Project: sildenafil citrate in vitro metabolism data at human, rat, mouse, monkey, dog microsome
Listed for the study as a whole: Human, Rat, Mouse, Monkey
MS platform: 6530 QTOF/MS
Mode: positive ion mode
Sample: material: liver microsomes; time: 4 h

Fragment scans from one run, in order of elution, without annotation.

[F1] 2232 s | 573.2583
111.0795: 1 / 121.0958: 1 / 123.1182: 1 / 133.1001: 1 / 197.0725: 2 / 205.9992: 1 / 253.1035: 2 / 255.8943: 1 / 271.1139: 2 / 272.1290: 2 / 283.2708: 1 / 325.1236: 4 / 343.1391: 28 / 344.1404: 5 / 429.2122: 1 / 485.2032: 2 / 501.2330: 15 / 502.2363: 4 / 573.2577: 100.

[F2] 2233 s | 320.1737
100.0510: 100 / 109.0978: 66 / 117.0734: 88 / 119.0087: 31 / 123.0262: 49 / 125.0608: 43 / 127.0277: 49 / 142.9746: 41 / 149.0269: 72 / 157.1012: 29 / 157.9082: 36 / 161.9916: 40 / 169.0643: 42 / 172.9619: 52 / 179.1585: 43 / 183.1137: 39 / 183.9010: 36 / 185.0853: 33 / 197.1346: 59 / 203.9697: 41 / 227.0168: 37 / 236.0860: 43 / 249.1033: 32 / 250.9924: 39 / 254.9909: 32 / 267.1152: 32 / 282.1779: 33 / 293.1664: 49.

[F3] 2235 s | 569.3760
100.0482: 100 / 101.0508: 8 / 173.0672: 5 / 287.1493: 8 / 343.1408: 18 / 501.2315: 7.

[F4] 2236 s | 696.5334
133.0880: 11 / 309.2818: 100 / 310.2843: 20 / 311.2957: 43 / 312.3017: 6.

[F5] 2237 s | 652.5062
121.1038: 4 / 133.0862: 5 / 309.2816: 100 / 310.2837: 30 / 311.2957: 31 / 312.2991: 4.

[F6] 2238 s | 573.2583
113.0604: 1 / 117.0894: 2 / 119.0900: 1 / 123.0493: 1 / 124.9344: 1 / 133.0919: 2 / 155.0339: 1 / 163.0714: 1 / 165.0591: 1 / 227.1967: 1 / 239.0686: 1 / 246.0303: 1 / 253.1074: 2 / 271.1147: 6 / 280.9449: 1 / 307.9661: 1 / 309.1247: 1 / 325.1189: 1 / 327.1494: 1 / 343.1372: 33 / 344.1420: 4 / 485.2157: 1 / 501.2387: 14 / 502.2382: 5 / 508.3541: 1 / 573.2557: 100.

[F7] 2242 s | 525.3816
100.0478: 4 / 101.0568: 4 / 109.0677: 3 / 109.1000: 8 / 140.9135: 3 / 150.0295: 3 / 153.0355: 3 / 175.1097: 4 / 184.0127: 4 / 187.1086: 5 / 199.1463: 4 / 215.1792: 3 / 263.0983: 3 / 267.1656: 5 / 290.9566: 3 / 293.1783: 3 / 305.2308: 4 / 335.1426: 3 / 337.1412: 4 / 338.0936: 3 / 349.1765: 3 / 351.1344: 4 / 360.9011: 3 / 366.1539: 3 / 382.1641: 3 / 407.2079: 7 / 421.2316: 5 / 525.3867: 100.

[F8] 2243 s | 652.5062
109.1003: 5 / 309.2820: 100 / 310.2845: 25 / 311.2960: 29 / 312.3003: 5 / 599.0177: 3.

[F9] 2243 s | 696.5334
109.1035: 3 / 133.0853: 5 / 309.2816: 100 / 310.2834: 28 / 311.2963: 40 / 312.3031: 9.

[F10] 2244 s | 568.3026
100.0480: 100 / 101.0500: 10 / 113.0646: 3 / 263.1832: 4 / 287.1403: 4.

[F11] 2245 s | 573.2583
111.0473: 1 / 120.9926: 1 / 121.0996: 1 / 123.0820: 1 / 133.0990: 1 / 173.1293: 2 / 185.1019: 2 / 187.1323: 1 / 227.1426: 1 / 255.1065: 1 / 267.0045: 1 / 271.1107: 2 / 279.1897: 1 / 317.0597: 1 / 325.1260: 5 / 331.1123: 1 / 338.0989: 1 / 343.1397: 23 / 344.1420: 5 / 409.7933: 1 / 413.1646: 1 / 446.2190: 1 / 457.2065: 1 / 485.1994: 2 / 501.2374: 13 / 502.2343: 4 / 503.2420: 1 / 573.2581: 100.

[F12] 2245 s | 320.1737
100.0480: 100 / 100.9269: 16 / 106.9637: 13 / 110.9612: 13 / 111.0120: 12 / 116.0661: 11 / 120.9554: 15 / 123.0264: 12 / 125.0632: 15 / 135.0630: 18 / 135.0956: 9 / 140.9180: 13 / 144.9050: 14 / 146.9284: 10 / 147.1179: 21 / 147.8364: 10 / 149.0208: 19 / 149.8357: 16 / 156.9596: 26 / 174.0658: 17 / 195.0342: 14 / 197.0938: 13 / 208.1266: 15 / 229.1631: 12 / 230.9923: 15 / 242.9668: 10 / 273.1616: 32 / 283.0912: 16.

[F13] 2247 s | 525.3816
100.9732: 3 / 121.0665: 3 / 134.1066: 4 / 157.1208: 3 / 165.0851: 3 / 176.1559: 3 / 182.9634: 3 / 186.8994: 3 / 187.1139: 5 / 189.1676: 2 / 193.1180: 3 / 193.1635: 3 / 195.0948: 3 / 199.1405: 4 / 209.0546: 3 / 243.1199: 5 / 251.1796: 2 / 257.2596: 4 / 261.1236: 3 / 267.1721: 3 / 269.1940: 5 / 335.1468: 3 / 351.1658: 4 / 365.0109: 3 / 365.1562: 3 / 485.2215: 4 / 509.4042: 3 / 525.3782: 100.

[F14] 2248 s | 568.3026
100.0481: 100 / 101.0523: 7 / 113.0631: 3 / 125.0598: 4 / 177.1334: 3 / 184.0706: 3 / 216.1301: 4 / 287.1542: 3 / 344.2920: 3 / 453.1799: 3.

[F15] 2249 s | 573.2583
100.0465: 2 / 105.0669: 2 / 120.0314: 2 / 123.1132: 2 / 211.1030: 2 / 213.0783: 2 / 219.1018: 1 / 221.1471: 1 / 240.9925: 1 / 241.1203: 3 / 252.0523: 2 / 252.1257: 2 / 253.1047: 2 / 253.1754: 2 / 271.1163: 3 / 299.1615: 2 / 325.1287: 2 / 343.1396: 27 / 344.1430: 7 / 346.9346: 2 / 388.2912: 2 / 429.2089: 3 / 457.1972: 2 / 485.2031: 2 / 501.2366: 16 / 502.2301: 5 / 503.2440: 1 / 573.2549: 100.

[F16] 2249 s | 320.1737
100.0468: 100 / 100.1079: 9 / 101.0247: 22 / 101.0497: 16 / 101.9508: 13 / 102.9919: 21 / 108.0316: 10 / 108.9569: 19 / 109.0481: 14 / 115.9553: 10 / 116.9578: 15 / 119.0847: 16 / 125.0576: 33 / 131.9566: 10 / 146.9359: 30 / 151.1268: 20 / 153.0556: 15 / 156.9003: 12 / 161.0943: 17 / 176.9415: 38 / 181.0502: 15 / 190.8482: 22 / 197.0614: 10 / 200.9351: 14 / 211.0937: 17 / 218.9274: 19 / 248.0871: 13 / 254.0552: 9.

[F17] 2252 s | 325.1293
102.0638: 44 / 102.0879: 34 / 119.0908: 33 / 123.0247: 47 / 123.1150: 45 / 124.9194: 60 / 126.8820: 32 / 126.9730: 34 / 130.8845: 31 / 136.9261: 53 / 137.0398: 30 / 142.9348: 47 / 145.0644: 53 / 151.1366: 100 / 156.8732: 30 / 162.9065: 47 / 170.8678: 31 / 171.8696: 44 / 172.9289: 32 / 174.9750: 68 / 175.9851: 72 / 180.0953: 37 / 202.9052: 81 / 209.8681: 52 / 220.9235: 40 / 241.1950: 56 / 253.1629: 30 / 282.1250: 39.

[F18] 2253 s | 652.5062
123.1205: 3 / 309.2821: 100 / 310.2845: 25 / 311.2977: 36 / 312.2975: 7.

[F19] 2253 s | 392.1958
100.0477: 100 / 108.0391: 23 / 109.0608: 50 / 121.9874: 19 / 124.9504: 15 / 149.0283: 16 / 150.0213: 18 / 157.9707: 17 / 170.9246: 17 / 173.8776: 14 / 175.0788: 18 / 177.1476: 20 / 182.1222: 17 / 184.9221: 24 / 187.0784: 19 / 202.9424: 15 / 206.9074: 14 / 209.1349: 38 / 234.8184: 34 / 238.8981: 16 / 241.8548: 33 / 245.1012: 32 / 248.1472: 17 / 251.1902: 34 / 253.1837: 25 / 265.0933: 14 / 272.9999: 19 / 350.3108: 25.

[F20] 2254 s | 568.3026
100.0482: 100 / 101.0478: 15 / 104.1074: 3 / 107.0817: 3 / 143.0673: 5.

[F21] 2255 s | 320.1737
100.0480: 100 / 102.9388: 29 / 108.9407: 53 / 109.0662: 90 / 118.9561: 56 / 120.9933: 20 / 122.0611: 20 / 122.9426: 24 / 125.0572: 28 / 125.0942: 38 / 125.9121: 36 / 130.8884: 26 / 132.8937: 20 / 140.9650: 20 / 145.0705: 24 / 148.8367: 36 / 149.0211: 41 / 150.8347: 31 / 157.9173: 38 / 158.0272: 20 / 159.0858: 21 / 162.8927: 63 / 163.8328: 24 / 184.9267: 19 / 202.0181: 27 / 231.9031: 28 / 262.8878: 17 / 273.0572: 38.

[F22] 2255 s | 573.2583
101.0480: 3 / 113.0621: 2 / 154.9857: 1 / 157.0957: 1 / 176.1135: 1 / 179.1035: 1 / 181.0453: 1 / 187.1289: 2 / 195.0595: 2 / 212.1217: 2 / 225.0917: 2 / 238.8363: 1 / 263.0716: 2 / 271.1139: 5 / 272.1180: 1 / 295.1548: 2 / 315.1393: 2 / 325.1284: 6 / 343.1383: 31 / 343.3464: 2 / 395.4814: 2 / 441.0959: 2 / 443.3029: 2 / 485.1974: 3 / 501.2339: 12 / 502.2340: 3 / 503.2224: 3 / 573.2585: 100.

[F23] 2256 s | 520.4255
101.0614: 5 / 107.0856: 4 / 113.0965: 3 / 121.1045: 5 / 124.9982: 3 / 147.1150: 4 / 184.0719: 12 / 309.2822: 100 / 310.2849: 29 / 311.2965: 4.

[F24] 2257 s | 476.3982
110.1050: 5 / 111.0815: 5 / 111.1184: 4 / 112.1169: 8 / 121.1005: 17 / 129.0246: 5 / 146.0572: 6 / 147.1191: 7 / 163.1458: 4 / 169.9970: 6 / 171.8638: 5 / 173.1149: 9 / 175.1113: 6 / 187.0665: 7 / 205.9063: 5 / 212.0998: 6 / 224.0510: 6 / 241.9471: 4 / 249.1012: 5 / 266.9881: 7 / 267.0748: 8 / 277.0834: 5 / 309.2809: 100 / 310.2829: 34 / 319.8793: 5 / 335.1855: 9 / 403.3191: 5 / 425.4107: 8.

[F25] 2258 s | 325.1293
100.9298: 62 / 104.1102: 48 / 113.9541: 71 / 117.9868: 62 / 118.0630: 27 / 118.8677: 27 / 119.0847: 69 / 121.1034: 66 / 122.9733: 34 / 127.8783: 57 / 128.0612: 50 / 134.9598: 36 / 155.0851: 29 / 155.8677: 76 / 156.0931: 26 / 162.9460: 62 / 171.8667: 28 / 172.0877: 66 / 180.8938: 100 / 180.9309: 61 / 193.0845: 47 / 193.8795: 26 / 196.9639: 97 / 200.9432: 26 / 202.9084: 100 / 211.0616: 33 / 225.8848: 33 / 233.8890: 55.

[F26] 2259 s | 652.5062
123.1140: 5 / 159.1152: 4 / 186.0304: 3 / 309.2821: 100 / 310.2803: 22 / 311.2967: 32 / 312.2979: 5 / 343.1436: 3 / 351.2008: 4.

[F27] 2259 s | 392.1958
100.0460: 100 / 102.0895: 26 / 102.9455: 28 / 104.9943: 39 / 107.0959: 45 / 109.0988: 84 / 109.9894: 35 / 111.0433: 72 / 111.0852: 28 / 115.0132: 47 / 124.0399: 25 / 136.0603: 48 / 145.0287: 53 / 149.0249: 86 / 150.0222: 34 / 151.1351: 36 / 157.1195: 100 / 160.9231: 30 / 174.9460: 25 / 182.9050: 45 / 197.1217: 26 / 204.8868: 64 / 218.8740: 64 / 245.1629: 29 / 256.0301: 27 / 276.9128: 51 / 279.9867: 71 / 308.8026: 37.

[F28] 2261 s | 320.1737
100.0460: 100 / 102.9967: 19 / 103.9582: 14 / 116.9793: 22 / 118.9218: 5 / 125.0609: 24 / 126.8831: 6 / 128.9440: 14 / 133.0478: 8 / 133.0950: 5 / 140.9613: 5 / 143.0323: 4 / 143.0808: 11 / 143.9208: 7 / 144.9148: 17 / 151.0320: 12 / 152.9516: 5 / 153.9829: 10 / 164.8271: 5 / 171.0415: 9 / 173.1155: 7 / 176.9115: 5 / 188.9270: 11 / 189.8498: 5 / 196.0421: 9 / 198.9296: 13 / 202.9168: 4 / 284.8855: 11.

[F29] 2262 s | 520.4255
105.0706: 3 / 107.0854: 4 / 109.1029: 8 / 115.0738: 4 / 124.1148: 3 / 147.1131: 5 / 157.0769: 3 / 163.0750: 6 / 166.0694: 5 / 169.0986: 4 / 184.0669: 7 / 270.2825: 6 / 271.2820: 6 / 297.1836: 4 / 309.2833: 100 / 310.2850: 18 / 311.2815: 13 / 336.1268: 3.

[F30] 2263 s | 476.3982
101.0585: 8 / 107.0844: 4 / 109.1031: 8 / 111.0734: 6 / 121.0604: 6 / 122.1023: 5 / 122.9863: 5 / 133.0965: 15 / 135.1139: 12 / 136.1152: 9 / 147.0405: 10 / 147.1168: 10 / 184.0973: 5 / 204.0145: 5 / 242.1881: 5 / 253.1967: 6 / 258.9100: 14 / 267.9925: 8 / 269.1642: 7 / 309.2769: 100 / 310.2900: 24 / 332.9109: 4 / 337.1602: 12 / 342.8182: 6 / 350.1612: 11 / 359.1698: 7 / 359.2332: 6 / 459.2425: 9.

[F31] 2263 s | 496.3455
104.1053: 70 / 108.0860: 12 / 109.1001: 14 / 113.0574: 18 / 123.0407: 12 / 125.0016: 100 / 154.0589: 11 / 158.1130: 9 / 159.1155: 15 / 166.0580: 11 / 175.0110: 18 / 178.1629: 9 / 180.9445: 9 / 184.0735: 72 / 189.0840: 11 / 197.8744: 9 / 225.1610: 20 / 229.1557: 13 / 237.1034: 11 / 258.9018: 16 / 263.1329: 12 / 288.8592: 18 / 295.1450: 13 / 304.8358: 9 / 308.7825: 10 / 364.7599: 11 / 365.1328: 10 / 366.2964: 10.

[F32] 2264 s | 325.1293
101.0220: 37 / 102.9579: 47 / 106.0746: 31 / 109.1055: 43 / 109.9642: 35 / 111.0746: 57 / 114.9608: 33 / 119.0819: 46 / 127.8789: 94 / 128.8695: 30 / 130.9315: 34 / 132.9644: 24 / 136.9230: 26 / 144.9159: 100 / 155.0651: 26 / 155.8681: 31 / 158.8764: 45 / 164.9431: 33 / 169.9630: 33 / 174.9262: 45 / 180.8748: 45 / 198.9067: 26 / 202.9117: 35 / 207.8301: 34 / 220.9132: 46 / 249.7967: 26 / 259.0316: 39 / 264.8722: 26.

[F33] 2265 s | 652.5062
128.0429: 4 / 133.0861: 4 / 147.1144: 4 / 159.0909: 3 / 221.1145: 4 / 273.8707: 4 / 309.2798: 100 / 310.2848: 20 / 311.2989: 29 / 312.2961: 8 / 313.2908: 3 / 325.2075: 3 / 442.7974: 3 / 453.1831: 3 / 596.0176: 15 / 596.3027: 3.

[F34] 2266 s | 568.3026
100.0477: 100 / 101.0508: 12 / 107.0820: 4 / 123.0384: 15 / 139.9924: 4 / 161.0740: 8 / 171.0682: 3 / 206.9011: 4 / 249.1326: 3 / 265.0861: 8 / 267.0396: 5 / 267.1314: 3 / 303.1742: 4 / 306.1857: 4 / 368.8969: 3 / 413.8444: 3 / 525.3714: 5.

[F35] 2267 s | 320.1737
100.0501: 100 / 101.0516: 36 / 101.9366: 30 / 110.9596: 19 / 117.9190: 20 / 119.0838: 65 / 125.0615: 45 / 130.8804: 33 / 140.9630: 15 / 144.9176: 41 / 146.0711: 22 / 147.9052: 20 / 149.0315: 22 / 160.9077: 58 / 161.9659: 22 / 164.9091: 36 / 174.0942: 27 / 176.8926: 24 / 178.8857: 22 / 182.8752: 15 / 184.8952: 23 / 188.9114: 20 / 192.8329: 18 / 193.8337: 41 / 202.9148: 20 / 208.0064: 17 / 221.0961: 37 / 242.8848: 22.

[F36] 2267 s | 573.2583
167.1137: 4 / 181.1185: 5 / 189.0477: 3 / 199.1108: 3 / 221.0770: 2 / 271.1085: 3 / 289.1297: 10 / 311.1437: 4 / 315.9540: 3 / 343.1363: 28 / 344.1279: 6 / 369.2346: 3 / 372.8530: 2 / 388.0695: 4 / 410.7961: 2 / 414.8117: 2 / 419.8161: 2 / 422.7921: 2 / 429.2245: 8 / 441.1429: 2 / 454.2570: 3 / 466.8457: 2 / 474.1221: 2 / 501.2375: 16 / 502.2307: 9 / 556.3198: 3 / 557.1946: 2 / 573.2552: 100.

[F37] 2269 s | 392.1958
108.0420: 39 / 112.9965: 44 / 115.0861: 40 / 122.8811: 36 / 123.0606: 30 / 125.9834: 16 / 127.0355: 25 / 137.0917: 32 / 144.9926: 24 / 147.0368: 14 / 149.0223: 100 / 150.0243: 64 / 157.8815: 27 / 157.9941: 58 / 167.0817: 22 / 172.0771: 43 / 173.9304: 17 / 202.8919: 85 / 203.0974: 16 / 207.0100: 38 / 224.9823: 23 / 230.8966: 25 / 231.9702: 12 / 243.8851: 28 / 252.9280: 32 / 264.8897: 34 / 267.1633: 14 / 273.0590: 23.

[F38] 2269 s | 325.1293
100.0724: 10 / 100.9889: 26 / 115.0038: 16 / 120.9476: 15 / 120.9943: 16 / 128.9578: 13 / 134.9608: 62 / 137.9693: 39 / 140.9173: 27 / 148.0015: 43 / 156.9757: 12 / 157.0535: 9 / 162.9249: 12 / 164.9404: 23 / 166.9328: 16 / 170.8707: 28 / 171.8537: 18 / 175.0772: 28 / 177.1111: 10 / 184.8599: 14 / 190.9267: 14 / 192.8784: 10 / 193.9052: 24 / 195.0625: 16 / 202.9095: 100 / 238.8844: 45 / 262.8769: 18 / 264.8841: 21.

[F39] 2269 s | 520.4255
107.0842: 6 / 111.1147: 5 / 121.1009: 3 / 124.9971: 4 / 133.0983: 6 / 149.1287: 11 / 182.0561: 4 / 184.0736: 17 / 185.0792: 4 / 196.1820: 6 / 249.1921: 8 / 260.9044: 6 / 266.9038: 3 / 270.2744: 5 / 273.9908: 11 / 299.1266: 3 / 309.2805: 100 / 310.2828: 19 / 311.2876: 5 / 315.1574: 5 / 315.9324: 5 / 363.9353: 4 / 378.2532: 5 / 405.7570: 3 / 414.2284: 3 / 479.3430: 11 / 503.3026: 4.

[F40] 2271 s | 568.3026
100.0478: 100 / 123.0859: 4 / 125.0580: 10 / 185.1406: 3 / 224.1437: 6 / 259.9140: 4 / 265.0955: 4 / 277.1030: 4 / 292.1099: 5 / 302.8975: 7 / 320.7889: 6 / 366.1541: 3 / 372.7599: 3 / 379.9092: 5 / 438.2387: 3 / 464.7976: 8 / 512.2375: 4 / 513.2443: 5.

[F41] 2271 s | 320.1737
100.0467: 38 / 101.0611: 25 / 102.9450: 91 / 104.1022: 44 / 106.9709: 23 / 115.0726: 47 / 122.0833: 24 / 122.9387: 40 / 122.9860: 24 / 125.0613: 43 / 129.0274: 57 / 134.9773: 24 / 140.9574: 59 / 142.9945: 21 / 143.9209: 41 / 149.0220: 31 / 156.0906: 46 / 158.8670: 100 / 160.9617: 19 / 161.0648: 74 / 164.9632: 30 / 177.9484: 74 / 184.8979: 32 / 188.9196: 69 / 201.9676: 26 / 204.8145: 49 / 220.9265: 46 / 279.1500: 26.

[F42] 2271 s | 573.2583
129.0684: 4 / 173.9319: 6 / 189.1630: 14 / 193.0494: 4 / 195.0934: 4 / 201.1599: 6 / 230.9716: 4 / 254.0916: 4 / 271.1163: 9 / 281.1478: 5 / 290.2391: 8 / 301.8088: 4 / 307.8216: 8 / 316.1826: 6 / 322.9104: 8 / 325.1346: 4 / 340.8982: 4 / 343.1385: 49 / 373.1774: 5 / 383.8497: 5 / 459.0844: 5 / 461.8921: 4 / 481.7699: 5 / 485.2074: 6 / 501.2275: 13 / 502.2267: 6 / 543.5947: 8 / 573.2564: 100.

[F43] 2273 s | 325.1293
126.8796: 34 / 127.8791: 12 / 133.9049: 18 / 137.9276: 30 / 144.9321: 19 / 146.8919: 28 / 148.9112: 14 / 148.9556: 18 / 150.0996: 10 / 155.8626: 12 / 170.8685: 41 / 171.8625: 20 / 174.9433: 11 / 176.9070: 18 / 177.1146: 14 / 178.9516: 15 / 179.9292: 21 / 182.9243: 11 / 183.0782: 26 / 184.9017: 33 / 190.0862: 15 / 201.0961: 20 / 202.9094: 100 / 220.8936: 24 / 227.0639: 26 / 227.9284: 11 / 244.8711: 33 / 279.8582: 16.

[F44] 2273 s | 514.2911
107.0812: 36 / 109.9820: 20 / 113.0608: 94 / 135.0338: 26 / 137.0991: 37 / 145.1003: 53 / 161.0768: 72 / 170.9337: 35 / 171.1403: 78 / 177.1524: 62 / 178.0787: 43 / 181.1095: 62 / 202.9783: 77 / 225.0827: 30 / 232.8722: 100 / 235.1337: 62 / 239.0017: 21 / 242.9633: 43 / 247.0416: 25 / 251.1519: 40 / 289.1447: 31 / 293.8833: 51 / 295.2025: 68 / 336.1656: 40 / 357.7788: 32 / 369.2084: 75 / 369.7712: 85 / 449.9395: 19.

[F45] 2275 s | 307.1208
100.9278: 49 / 105.0725: 20 / 112.9701: 50 / 118.9129: 53 / 123.9949: 92 / 128.9485: 26 / 130.9545: 31 / 133.0680: 58 / 134.8880: 78 / 140.9526: 68 / 144.9185: 60 / 145.0656: 35 / 152.1134: 31 / 152.9672: 20 / 156.9511: 29 / 160.0471: 18 / 161.0616: 47 / 162.0638: 60 / 166.9170: 20 / 176.9554: 24 / 184.9039: 19 / 189.0628: 55 / 196.9623: 79 / 202.0246: 77 / 202.9173: 74 / 217.0489: 76 / 218.0576: 100 / 244.8645: 21.

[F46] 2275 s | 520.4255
102.0884: 9 / 107.0830: 13 / 109.0963: 17 / 135.1156: 9 / 161.0956: 7 / 167.0716: 19 / 184.0770: 33 / 213.1820: 10 / 215.1755: 11 / 220.9223: 16 / 223.1024: 8 / 237.1612: 6 / 269.9597: 10 / 302.8132: 9 / 302.8817: 16 / 305.1080: 10 / 305.7019: 8 / 309.2769: 100 / 310.2780: 50 / 315.9070: 15 / 351.1201: 10 / 357.2391: 14 / 365.1445: 6 / 366.8791: 13 / 390.8726: 6 / 400.8315: 7 / 402.7899: 10 / 416.9079: 7.

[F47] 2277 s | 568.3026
100.0482: 100 / 100.0933: 3 / 101.0490: 5 / 108.0546: 11 / 111.0457: 3 / 112.0365: 5 / 121.0783: 13 / 125.0597: 4 / 137.1313: 6 / 159.0809: 5 / 174.0443: 4 / 176.9293: 5 / 187.1099: 5 / 227.0472: 4 / 239.8874: 4 / 254.0840: 3 / 269.8845: 7 / 278.8871: 5 / 307.1361: 10 / 344.1919: 5 / 350.9674: 4 / 367.7973: 7 / 412.8925: 4 / 422.8439: 5 / 430.7730: 5 / 440.8071: 5 / 451.4109: 3 / 456.2297: 4.

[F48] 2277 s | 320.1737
100.0476: 88 / 119.0806: 35 / 121.0990: 55 / 123.0776: 28 / 125.0581: 47 / 130.9357: 24 / 134.9315: 25 / 140.9568: 100 / 142.9460: 29 / 144.9217: 60 / 153.0574: 20 / 155.0929: 33 / 156.1042: 97 / 160.9415: 35 / 161.9082: 25 / 163.1215: 39 / 171.0651: 99 / 177.0513: 43 / 178.0029: 19 / 178.8740: 67 / 191.0020: 19 / 198.9328: 18 / 199.2138: 19 / 210.9358: 23 / 220.9137: 24 / 228.0371: 36 / 230.0546: 65 / 262.8934: 34.

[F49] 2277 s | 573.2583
137.0629: 11 / 189.1203: 7 / 217.1097: 4 / 220.9079: 5 / 260.9125: 4 / 282.8557: 6 / 292.1697: 10 / 293.1809: 5 / 294.1072: 6 / 308.2600: 9 / 325.1198: 4 / 326.1386: 4 / 326.8794: 7 / 338.8277: 13 / 343.1396: 64 / 344.1437: 9 / 344.8827: 10 / 350.8810: 4 / 354.8490: 5 / 355.1605: 4 / 355.9537: 5 / 361.7927: 6 / 397.8256: 5 / 450.9033: 7 / 451.8441: 15 / 533.3400: 4 / 540.1274: 15 / 573.2547: 100.

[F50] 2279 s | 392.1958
109.1046: 55 / 111.0504: 42 / 116.9734: 51 / 119.0176: 22 / 136.0633: 94 / 165.8715: 100 / 176.8742: 65 / 190.9251: 33 / 195.9012: 34 / 196.9623: 39 / 216.9259: 56 / 218.9440: 71 / 224.9159: 40 / 226.8858: 28 / 228.8201: 24 / 232.9048: 26 / 233.8566: 21 / 253.1815: 74 / 258.8394: 58 / 262.8911: 37 / 264.8969: 43 / 264.9312: 22 / 270.8382: 45 / 274.8376: 84 / 291.7017: 35 / 300.0357: 46 / 302.9671: 26 / 305.8725: 31.

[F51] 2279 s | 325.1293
102.0908: 32 / 109.1095: 21 / 111.8855: 17 / 112.9697: 44 / 127.8713: 11 / 131.0816: 25 / 134.9586: 22 / 138.8886: 83 / 140.9133: 49 / 145.9141: 21 / 150.9269: 22 / 160.9583: 10 / 162.9193: 13 / 164.9260: 10 / 175.8983: 13 / 179.0611: 9 / 184.8953: 19 / 194.9741: 36 / 198.9040: 14 / 202.9097: 100 / 204.9022: 23 / 212.8484: 14 / 218.9410: 34 / 220.9206: 21 / 223.0444: 12 / 225.0716: 16 / 244.8799: 49 / 262.8846: 58.
